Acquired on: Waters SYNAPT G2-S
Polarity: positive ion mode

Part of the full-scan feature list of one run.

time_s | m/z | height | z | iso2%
289 | 310.973 | 1.2e3 | - | -
289 | 545.027 | 8.7e2 | - | -
289 | 211.068 | 5.9e2 | - | -
289 | 198.088 | 5.5e2 | - | -
289 | 110.071 | 4.3e2 | - | -
290 | 340.102 | 6.2e2 | - | -
290 | 187.956 | 5.9e2 | - | -
290 | 263.071 | 4.3e2 | - | -
290 | 164.071 | 4.0e2 | - | -
291 | 160.034 | 1.7e3 | - | -
291 | 759.975 | 1.5e3 | - | -
291 | 502.061 | 1.4e3 | - | -
291 | 841.974 | 1.2e3 | - | -
291 | 748.069 | 9.9e2 | - | -
291 | 218.088 | 9.9e2 | - | -
291 | 246.093 | 7.6e2 | - | -
291 | 196.105 | 7.2e2 | - | -
292 | 835.010 | 1.6e3 | - | -
292 | 324.039 | 1.2e3 | - | -
292 | 677.974 | 1.2e3 | - | -
292 | 570.048 | 1.0e3 | - | -
292 | 794.009 | 6.1e2 | - | -
292 | 532.981 | 5.5e2 | - | -
292 | 734.059 | 4.1e2 | - | -
292 | 286.970 | 4.0e2 | - | -
293 | 450.169 | 1.6e3 | - | -
293 | 428.187 | 1.3e3 | 1 | -
293 | 256.066 | 8.9e2 | - | -
293 | 800.982 | 6.3e2 | - | -
293 | 554.157 | 4.9e2 | - | -
294 | 761.513 | 1.2e3 | - | -
294 | 720.010 | 7.4e2 | 2 | -
294 | 841.983 | 7.2e2 | - | -
294 | 836.999 | 6.0e2 | - | -
294 | 472.150 | 5.4e2 | - | -
294 | 818.969 | 4.7e2 | - | -
294 | 696.985 | 4.6e2 | - | -
296 | 612.980 | 2.1e3 | - | -
296 | 195.024 | 9.1e2 | - | -
296 | 359.027 | 6.2e2 | - | -
296 | 800.975 | 5.7e2 | 2 | -
296 | 605.032 | 4.9e2 | - | -
296 | 545.015 | 4.9e2 | - | -
296 | 732.001 | 4.4e2 | 2 | -
296 | 299.008 | 4.1e2 | - | -
298 | 185.029 | 8.8e2 | - | -
298 | 731.990 | 8.3e2 | - | -
298 | 718.970 | 6.4e2 | - | -
298 | 649.992 | 6.0e2 | - | -
298 | 772.988 | 5.6e2 | 2 | -
298 | 690.990 | 5.2e2 | - | -
298 | 450.974 | 4.8e2 | - | -
298 | 778.992 | 4.7e2 | - | -
299 | 584.025 | 1.4e3 | - | -
299 | 748.032 | 1.3e3 | - | -
299 | 524.005 | 1.2e3 | - | -
299 | 684.039 | 8.2e2 | - | -
299 | 636.971 | 7.4e2 | - | -
299 | 755.007 | 6.3e2 | - | -
299 | 349.035 | 6.1e2 | - | -
299 | 809.993 | 6.0e2 | 2 | -
299 | 844.512 | 5.2e2 | - | -
299 | 814.496 | 4.9e2 | 2 | -
299 | 765.013 | 4.1e2 | - | -
299 | 595.041 | 3.9e2 | - | -
300 | 192.024 | 1.8e3 | - | -
300 | 174.013 | 1.5e3 | - | -
300 | 830.031 | 1.5e3 | 1 | -
300 | 338.018 | 1.4e3 | - | -
300 | 502.023 | 1.4e3 | - | -
300 | 813.992 | 1.4e3 | 1 | -
300 | 277.998 | 1.3e3 | - | -
300 | 242.050 | 1.3e3 | - | -
300 | 520.033 | 1.2e3 | - | -
300 | 666.028 | 1.2e3 | - | -
300 | 442.002 | 1.1e3 | - | -
300 | 508.989 | 1.1e3 | - | -
300 | 274.027 | 1.0e3 | - | -
300 | 195.995 | 1.0e3 | - | -
300 | 754.993 | 9.6e2 | - | -
300 | 383.041 | 9.3e2 | - | -
300 | 356.028 | 9.0e2 | - | -
300 | 772.998 | 8.4e2 | 2 | -
300 | 848.041 | 8.1e2 | - | -
300 | 433.144 | 7.0e2 | - | -
300 | 569.028 | 5.1e2 | - | -
300 | 366.995 | 5.0e2 | - | -
300 | 600.008 | 4.8e2 | - | -
300 | 256.016 | 4.7e2 | - | -
300 | 779.037 | 4.5e2 | - | -
300 | 643.059 | 4.5e2 | - | -
300 | 654.960 | 4.0e2 | - | -
301 | 538.966 | 2.1e3 | - | -
301 | 292.958 | 2.0e3 | - | -
301 | 456.963 | 1.0e3 | - | -
301 | 590.994 | 1.0e3 | - | -
301 | 374.960 | 1.0e3 | - | -
301 | 673.002 | 9.4e2 | - | -
301 | 331.039 | 9.1e2 | - | -
301 | 629.046 | 8.1e2 | - | -
